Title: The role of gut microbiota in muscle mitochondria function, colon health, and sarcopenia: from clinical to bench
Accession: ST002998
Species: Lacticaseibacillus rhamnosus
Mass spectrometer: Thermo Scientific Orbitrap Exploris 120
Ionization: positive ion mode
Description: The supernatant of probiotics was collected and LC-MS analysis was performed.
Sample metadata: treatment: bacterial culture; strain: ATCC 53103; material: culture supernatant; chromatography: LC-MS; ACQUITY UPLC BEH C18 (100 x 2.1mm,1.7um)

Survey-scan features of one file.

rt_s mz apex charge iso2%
278 579.8 7.3e5 - -
278 942.8 7.2e5 1 -
278 693.8 6.8e5 - -
278 396.2 6.8e5 - -
278 946.5 5.7e5 - -
278 363.2 4.9e5 - -
279 657.3 3.9e6 1 -
279 683.8 2.7e6 1 -
279 473.2 1.8e6 - -
279 333.2 1.8e6 1 -
279 684.3 1.7e6 - -
279 507.7 1.7e6 1 -
279 471.2 9.3e5 - -
279 513.7 9.3e5 - -
279 473.7 8.5e5 - -
279 943.5 8.3e5 - -
279 770.8 7.3e5 1 -
279 259.1 6.5e5 - -
279 945.4 5.7e5 - -
279 771.3 5.4e5 - -
279 602.3 5.0e5 - -
279 878.9 2.5e6 1 -
279 750.9 2.4e6 1 -
279 879.4 2.3e6 - -
279 751.4 1.7e6 - -
279 508.3 1.4e6 1 -
279 847.9 9.9e5 1 -
279 1026.5 9.2e5 1 -
279 848.4 9.0e5 1 -
279 261.2 7.3e5 - -
279 667.3 6.9e5 - -
279 635.7 6.6e5 - -
279 756.3 6.3e5 - -
279 610.8 6.1e5 - -
279 1018.9 6.0e5 - -
279 613.3 5.2e5 - -
279 1019.4 5.1e5 - -
279 756.8 5.0e5 - -
279 989.2 4.6e5 - -
280 483.2 7.1e6 1 -
